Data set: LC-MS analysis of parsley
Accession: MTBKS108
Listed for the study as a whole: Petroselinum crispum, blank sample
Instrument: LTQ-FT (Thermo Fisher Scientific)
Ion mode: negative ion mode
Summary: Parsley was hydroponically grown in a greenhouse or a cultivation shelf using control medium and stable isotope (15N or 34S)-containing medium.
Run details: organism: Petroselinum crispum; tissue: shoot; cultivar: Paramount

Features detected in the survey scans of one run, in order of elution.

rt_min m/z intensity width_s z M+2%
41.49 511.2391 3.6e5 26 1 -
41.57 377.1816 2.1e5 20 1 -
41.62 789.3166 4.1e5 26 1 -
41.62 791.3319 2.4e5 16 1 -
41.69 523.2031 5.6e5 20 1 -
41.69 659.2188 2.5e5 23 - -
41.69 469.1351 2.4e5 20 1 -
41.69 819.2919 1.9e5 18 1 -
41.75 749.2296 1.6e6 18 1 11
41.75 849.3014 1.2e6 16 1 12
41.75 505.1912 2.2e5 18 1 -
41.75 327.0982 2.1e5 27 - -
41.79 779.3350 1.4e6 14 1 11
41.79 785.2877 9.5e5 18 1 -
41.83 651.1925 2.5e7 24 1 9
41.83 325.0929 8.0e6 27 - -
41.83 787.3022 6.1e5 31 1 -
41.87 743.2764 2.7e6 20 1 11
41.87 923.2830 1.1e6 16 1 14
41.87 597.1827 1.1e6 16 1 -
41.87 915.2762 3.5e5 16 1 14
41.87 769.2198 1.8e5 23 1 -
41.93 797.2874 7.5e5 20 1 -
41.93 741.2618 4.6e5 27 1 -
41.93 799.3036 4.2e5 20 1 -
41.93 721.2929 3.7e5 20 1 -
41.93 751.3021 1.9e5 15 1 -
41.98 780.2692 4.4e5 11 1 12
41.98 417.1767 1.8e5 26 1 -
41.98 667.1865 1.7e5 12 - -
42.03 737.1934 8.9e5 18 1 12
42.03 663.1926 3.5e5 14 1 -
42.08 697.2339 3.0e5 18 1 -
42.08 500.1776 2.0e5 18 - -
42.12 411.0933 5.7e5 30 1 3
42.12 367.1034 1.8e5 32 1 -
42.17 371.1346 3.3e5 19 1 -
42.17 337.0927 1.8e5 26 1 -
42.23 509.2231 2.5e5 19 1 -
42.29 609.1455 9.0e5 17 1 7
42.29 549.2545 8.1e5 14 1 6
42.40 511.2391 6.2e5 19 1 5
42.47 507.2076 1.3e6 33 1 -
42.47 499.2404 2.6e5 19 1 -
42.47 461.2027 2.0e5 30 1 -
42.54 547.2391 5.7e5 19 1 -
42.73 587.1976 3.3e5 21 1 -
42.77 589.1768 2.7e6 20 1 13
42.77 1179.3609 4.0e5 16 1 27
42.77 579.1352 2.1e5 20 1 -
42.83 1278.4081 2.2e5 16 - -
42.89 549.2548 4.0e5 17 1 -
42.89 1109.3730 2.8e5 16 1 26
42.94 565.1920 2.7e6 20 1 13
42.94 469.1349 6.9e5 27 1 5
43.05 734.2294 1.6e6 19 1 10
43.10 688.2236 6.4e5 19 1 8
43.10 643.2234 2.3e5 21 1 -
43.17 732.2136 2.7e5 18 1 -
43.17 839.3345 2.3e5 18 1 -
43.43 771.2709 2.6e5 21 1 25
43.43 749.2878 2.4e5 30 1 20
43.50 711.2127 8.3e5 21 1 10
43.50 311.1133 3.9e5 27 1 -
43.50 355.1032 2.4e5 27 - -
43.55 547.2393 7.3e5 15 1 -
43.55 857.3378 3.6e5 13 1 -
43.55 357.1191 3.1e5 27 1 -
43.55 703.2262 2.0e5 21 1 16
43.60 347.1166 2.9e5 30 1 -
43.60 591.1950 2.1e5 20 1 -
43.60 497.1660 1.7e5 20 1 -
43.75 565.1924 1.7e5 18 1 -
43.80 732.2137 6.9e5 20 1 -
43.86 375.1660 3.0e5 19 1 -
43.86 764.2387 2.1e5 16 1 -
44.06 569.2447 2.4e5 15 1 -
44.16 675.1765 2.3e6 19 1 9
44.16 453.1974 2.5e5 19 1 -
44.16 419.1923 2.4e5 25 1 -
44.16 417.1764 2.1e5 31 1 -
44.28 533.1877 3.2e5 17 1 -
44.33 463.1830 3.5e5 16 1 -
44.38 509.2236 6.5e5 24 1 -
44.44 549.2545 2.3e6 14 1 6
44.44 503.2495 3.2e5 18 1 -
44.49 785.1922 7.0e5 18 1 11
44.49 503.1767 4.1e5 15 1 -
44.57 733.2185 2.0e5 19 - -
44.57 629.1719 1.7e5 19 1 -
44.63 441.1975 1.8e6 16 1 4
44.63 395.1920 6.2e5 16 1 -
44.63 811.1931 3.5e5 22 1 12
44.63 487.1813 1.7e5 36 1 -
44.69 827.3560 4.5e5 14 1 -
44.76 807.2923 2.3e5 12 - -
44.81 433.1715 6.3e5 21 1 5
44.81 863.3219 5.6e5 15 1 -
44.81 387.1660 4.2e5 21 1 -
44.81 431.1555 2.6e5 17 - -
44.81 547.1673 2.4e5 16 1 -
44.85 843.2564 3.5e6 14 1 10
44.85 693.1304 3.5e5 17 1 -
44.85 815.2037 2.6e5 17 1 -
44.85 913.2546 1.8e5 11 1 -
44.90 823.1940 6.9e6 17 1 12
44.90 411.0934 3.7e6 26 1 4
44.90 367.1035 1.5e6 31 1 3
44.90 1227.3060 1.8e5 17 1 -
44.98 881.2348 1.8e7 22 1 14
44.98 775.1603 2.1e5 14 - -
45.04 1175.3305 2.5e5 15 1 -
45.04 705.1884 2.2e5 22 1 -
45.09 939.2767 2.0e7 17 1 16
45.09 469.1351 1.1e7 22 1 5
45.18 1135.2758 8.7e5 14 1 -
45.18 1077.2338 4.2e5 14 1 -
45.18 887.3196 2.3e5 23 1 -
45.22 901.2989 2.7e6 28 1 15
45.22 665.1356 1.2e6 14 1 11
45.22 1133.4092 2.7e5 11 - -
45.27 663.2659 3.6e5 14 1 -
45.27 431.1555 2.0e5 17 - -
45.32 1033.2812 1.9e6 11 1 22
45.32 975.2401 1.0e6 15 1 19
45.32 863.3209 2.7e5 14 - -
45.37 995.3024 1.1e6 15 1 18
45.37 769.1905 1.7e5 16 2 -
45.37 1051.7646 1.7e5 12 - -
45.41 565.1462 2.7e5 37 1 -
45.47 899.2819 5.1e5 19 1 -
45.47 697.1609 4.9e5 27 1 -
45.52 1173.2887 2.2e6 27 1 23
45.52 626.1356 1.2e6 20 1 7
45.52 1409.3587 3.6e5 20 2 -
45.52 859.2264 3.2e5 17 1 -
45.52 981.3213 2.2e5 34 1 -
45.52 599.1167 1.9e5 20 1 33
45.58 1127.2867 4.2e6 27 1 19
45.58 1127.7880 2.3e6 27 2 -
45.58 1029.3424 2.0e5 14 - -
45.64 845.2129 2.1e6 31 2 -
45.64 868.2161 4.7e5 31 2 -
45.64 979.3066 4.1e5 22 1 -
45.70 609.1451 7.5e6 40 1 8
45.70 563.1403 4.1e6 40 1 -
45.70 341.1241 1.9e5 15 - -
45.77 991.2711 1.8e6 25 1 16
45.84 383.1344 3.7e5 21 1 -
45.84 429.1397 3.4e5 21 1 -
45.84 855.2548 2.9e5 18 - -
45.84 489.1973 2.2e5 18 - -
45.88 597.1821 3.9e5 14 1 -
45.94 655.2442 2.9e5 20 1 -
45.94 871.1939 2.2e5 17 1 -
45.94 1033.2833 1.7e5 20 - -
46.05 469.1349 4.4e5 24 1 5
46.05 693.2769 3.1e5 24 1 -
46.10 1157.2937 2.5e5 21 1 19
46.10 1203.3043 2.1e5 21 1 -
46.14 1233.3141 1.4e6 15 1 26
46.14 1063.2874 2.0e5 18 1 32
46.14 929.2949 1.8e5 14 - -
46.19 963.2750 2.8e5 19 1 18
46.36 489.1975 2.7e5 17 1 -
46.42 843.4214 2.5e5 20 1 16
46.42 665.1355 2.2e5 17 1 18
46.51 1009.3176 2.2e5 24 1 -
46.51 919.1929 1.8e5 17 1 -
46.60 639.1556 4.4e6 28 1 9
46.60 593.1504 3.9e6 24 1 8
46.60 1233.3133 3.8e6 20 1 25
46.60 1187.3102 2.3e6 20 1 24
46.60 656.1462 2.7e5 20 1 -
46.60 727.1719 2.5e5 20 1 -
46.70 465.1974 8.8e5 16 1 -
46.76 417.2128 2.7e5 16 1 -
46.76 491.2130 2.7e5 19 1 -
46.76 419.1923 2.4e5 19 1 -
46.76 613.2153 2.0e5 26 - -
46.87 1243.2967 3.3e5 18 1 32
46.87 489.1975 2.5e5 22 1 -
46.87 533.0935 2.0e5 14 1 -
46.99 649.1398 3.4e6 21 1 -
46.99 605.1503 7.4e5 21 1 8
47.06 591.2653 1.7e5 19 1 -
47.12 661.2505 2.1e5 22 1 -
47.12 577.2860 1.9e5 19 1 -
47.29 417.1765 3.8e5 21 1 -
47.29 415.1606 2.4e5 17 1 -
47.34 847.2654 1.7e5 14 - -
47.41 431.0981 9.1e5 18 1 -
47.41 491.2131 5.0e5 18 1 -
47.47 899.3148 3.3e5 15 - -
47.47 735.2136 3.2e5 18 1 -
47.47 913.4291 2.4e5 21 1 -
47.54 677.2823 5.4e5 19 1 -
47.54 1145.5019 4.4e5 15 1 -
47.59 467.2128 5.7e6 19 1 5
47.59 935.4337 4.5e6 13 1 15
47.65 651.1520 3.7e6 49 1 8
47.65 1117.3594 3.1e6 18 1 -
47.69 605.1502 3.7e6 52 1 12
47.69 719.1791 2.6e5 15 - -
47.69 883.7533 2.2e5 15 - -
47.73 1300.7924 5.9e5 45 1 -
47.73 976.2191 3.7e5 45 - -
47.93 1299.2847 1.3e7 24 1 26
48.03 1033.2841 1.8e5 20 1 -
48.13 974.2126 3.6e6 41 2 -
48.17 649.1394 1.6e7 45 1 -
48.17 1299.7857 1.3e6 41 - -
48.29 1065.3049 5.8e5 19 1 -
48.29 999.3000 1.8e5 19 1 -
48.34 989.2194 9.8e5 16 2 -
48.34 1314.2907 3.2e5 9 2 -
48.40 1329.8024 5.1e5 15 1 -
48.40 1095.3257 2.1e5 12 - -
48.44 1329.2982 2.9e6 19 1 28
48.44 1004.2261 6.1e5 16 2 -
48.44 596.2133 4.5e5 21 1 -
48.44 1344.3038 3.6e5 12 2 -
48.49 1359.3040 4.9e6 37 1 30
48.49 635.1610 1.8e6 55 1 -
48.49 1276.3708 2.1e5 21 1 -
48.60 1077.2699 3.7e5 15 1 -
48.60 1125.3636 2.0e5 15 1 -
48.65 873.3391 3.1e5 14 1 -
48.69 637.1689 1.8e5 55 1 -
48.73 681.1596 1.5e6 48 1 6
48.73 1362.3162 5.6e5 34 1 -
48.73 427.1242 4.8e5 25 - -
48.73 429.1405 2.5e5 22 - -
48.78 1107.2822 5.7e6 22 1 25
48.78 855.2546 5.2e6 22 1 13
48.78 383.1344 1.9e6 28 1 4
48.84 1019.2299 3.0e5 41 2 -
48.90 679.1504 1.1e7 51 1 -
48.96 1105.4148 8.9e5 18 1 -
49.02 677.2815 5.5e6 18 1 10
49.02 1357.4279 5.7e5 14 1 -
49.13 640.2020 2.8e5 22 1 -
49.19 491.2130 4.6e5 23 1 -
49.19 1415.2937 3.0e5 16 1 -
49.19 455.2129 1.7e5 19 - -
49.25 511.1456 3.3e5 27 1 15
49.33 735.1402 6.5e6 20 1 11
49.33 647.1615 7.5e5 20 1 -
49.33 675.2660 2.4e5 20 1 -
49.46 605.1502 3.0e5 61 1 -
49.53 649.1396 1.2e6 57 1 15
49.53 709.1974 2.4e5 16 1 -
49.53 663.1921 2.1e5 16 1 -
49.59 493.2285 1.5e6 26 1 5
49.59 821.2137 7.0e5 22 1 13
49.59 447.2236 2.9e5 26 1 -
49.66 467.2127 3.0e5 22 1 -
49.83 691.1507 2.0e5 22 1 -
49.91 613.2499 3.6e5 18 - -
50.03 1253.2457 1.9e5 27 1 -
50.09 1035.2037 5.8e6 19 1 20
50.09 517.0984 2.1e6 26 - -
50.09 473.1088 1.4e6 26 1 4
50.09 563.1037 8.1e5 26 1 -
50.09 269.0455 7.7e5 22 1 -
50.09 1129.3613 6.1e5 23 1 21
50.09 776.1510 4.3e5 19 2 -
50.09 1167.2445 3.4e5 26 1 22
50.19 611.2549 2.7e6 18 1 -
50.19 765.1510 5.6e5 31 1 13
50.19 1071.3178 3.9e5 18 1 -
50.19 965.3290 2.5e5 22 1 -
50.27 553.2130 1.0e6 23 1 -
50.27 509.2246 2.2e5 23 1 -
50.54 493.2284 1.7e6 21 1 5
50.54 1011.3345 2.0e5 17 - -
50.60 635.2549 1.1e6 21 1 8
50.60 677.1714 3.8e5 25 1 -
50.68 735.1784 6.5e5 21 1 12
50.68 1065.2140 2.6e5 21 1 20
50.75 299.0560 2.2e5 38 1 -
50.83 613.2494 3.9e5 20 1 9
50.83 481.2287 2.2e5 32 1 -
50.89 675.2657 1.2e6 20 1 10
50.96 591.1927 4.5e5 17 1 -
50.96 1223.3851 1.8e5 23 1 -
51.01 1139.3091 1.7e5 13 - -
51.07 547.1086 2.4e6 25 1 7
51.07 1095.2262 1.3e6 17 1 22
51.07 503.1189 6.5e5 25 1 6
51.07 1197.2556 2.1e5 38 1 27
51.17 599.1975 1.9e5 22 1 -
51.34 855.1979 1.9e5 21 1 18
51.45 483.2442 3.1e5 15 1 -
51.58 493.2283 2.2e6 25 1 5
51.58 447.2233 4.0e5 36 1 -
51.65 917.4581 3.4e5 15 1 -
51.71 486.2186 7.7e5 21 1 -
51.71 1073.3665 4.8e5 21 1 -
51.77 469.2283 1.5e7 19 1 5
51.77 423.2229 5.4e6 19 1 4
51.77 893.4580 1.4e6 19 1 13
51.77 1173.4211 9.7e5 14 1 25
51.77 749.1914 7.9e5 24 1 16
51.77 971.3401 3.5e5 19 1 19
51.77 651.1544 2.6e5 21 1 -
51.77 1115.3818 2.3e5 14 1 -
51.77 459.1996 2.3e5 21 - -
51.77 291.1811 1.9e5 19 - -
51.89 1003.4584 5.1e5 17 1 -
51.89 821.3808 3.2e5 20 1 -
51.93 579.2287 1.5e6 17 1 7
51.93 535.2395 2.7e5 20 1 -
51.99 494.2321 2.6e5 21 - -
52.05 719.2182 1.4e6 17 1 11
52.17 693.1665 6.2e5 19 1 11
52.23 637.2709 5.5e5 20 1 8
52.38 825.1868 6.5e5 18 1 14
52.38 791.2040 2.3e5 21 1 10
52.58 795.1769 4.5e5 23 1 14
52.58 531.1800 2.3e5 17 1 -
52.66 847.2289 2.1e5 41 1 -
52.74 639.2489 2.3e5 28 1 8
52.83 493.2285 4.0e5 19 1 -
52.99 625.2734 2.1e5 20 1 6
53.16 1019.3019 4.7e5 15 1 19
53.30 469.2286 3.8e5 18 1 5
53.30 633.1446 3.8e5 16 1 14
53.36 573.2545 2.3e5 18 1 -
53.58 573.1244 3.5e5 31 1 8
53.80 483.2443 3.6e5 30 1 -
53.87 653.1503 1.8e5 18 1 -
53.94 805.2180 4.2e6 21 1 12
53.94 761.2307 3.4e5 17 1 10
54.02 541.2503 1.9e5 21 1 -
54.29 507.1867 2.7e5 22 1 -
54.44 623.1399 5.7e5 21 1 -
54.44 471.1294 5.1e5 30 1 5
54.51 949.3334 2.2e5 37 1 -
54.64 835.2276 3.3e5 21 1 14
54.64 659.2716 1.9e5 25 1 7
54.71 483.2441 1.1e6 28 1 5
54.71 437.2389 3.0e5 28 1 -
54.93 555.2652 1.1e6 20 1 6
54.93 509.2599 1.7e5 20 1 -
55.05 699.2496 2.4e5 19 1 14
55.18 557.1294 9.1e6 32 1 7
55.18 615.1714 1.7e6 25 1 9
55.18 1115.2671 1.4e6 24 1 27
55.18 513.1399 5.9e5 29 1 -
55.18 1173.3086 4.3e5 18 1 27
55.18 577.2856 2.3e5 18 1 -
55.24 949.3339 3.3e5 21 1 15
55.40 483.2444 5.8e5 24 1 5
55.40 995.3761 4.0e5 17 1 17
55.40 1029.2661 3.9e5 17 1 22
55.46 471.1294 5.7e5 24 1 5
55.59 555.2652 5.3e5 18 1 -
55.76 629.2619 2.1e5 20 1 -
55.76 401.1816 1.9e5 17 - -
55.87 1015.3449 4.3e5 13 1 -
55.97 615.1712 3.1e7 23 1 8
56.02 1231.3484 1.6e7 17 1 27
56.06 1087.3099 1.2e6 19 1 20
56.11 471.1299 9.7e5 32 1 6
56.15 1173.3083 2.2e7 15 1 25
56.20 469.1514 1.7e5 49 - -
56.25 962.2519 1.8e5 20 - -
56.31 1029.2672 1.7e6 23 1 20
56.36 1115.2634 7.4e7 26 1 22
56.36 513.1403 2.8e6 38 - -
56.36 1114.8506 1.9e5 23 - -
56.36 515.1470 1.8e5 30 - -
56.36 223.0607 1.8e5 26 - -
56.41 557.1300 3.9e7 38 1 7
56.41 1114.6928 2.0e5 26 - -
56.41 562.9558 1.7e5 37 - -
56.45 1115.7649 1.0e6 26 - -
56.45 1115.9519 3.5e5 26 - -
56.45 1396.3281 3.1e5 23 - -
56.50 1394.3352 9.7e5 26 2 -
56.50 514.1438 7.8e5 38 - -
56.50 1116.7546 3.3e5 23 - -
56.54 519.2150 1.7e5 46 - -
56.59 836.1992 6.6e5 33 2 -
56.75 1187.3943 1.9e5 17 1 -
56.81 1029.2656 2.3e5 23 1 20
56.94 472.1328 1.9e5 30 1 -
57.01 831.2339 7.3e5 18 1 12
57.30 577.2284 1.8e5 20 1 -
57.91 471.1291 2.3e6 21 1 6
57.91 943.2659 5.6e5 18 1 18
57.91 349.0926 1.9e5 21 1 -
58.16 577.2287 2.9e5 15 1 -
58.22 733.1972 1.3e6 20 1 17
58.22 689.2072 3.1e5 20 1 9
58.29 661.2872 5.9e5 20 1 -
58.62 615.1711 9.0e5 29 1 7
58.62 663.2284 2.4e5 16 1 -
59.13 643.2763 2.4e5 24 1 8
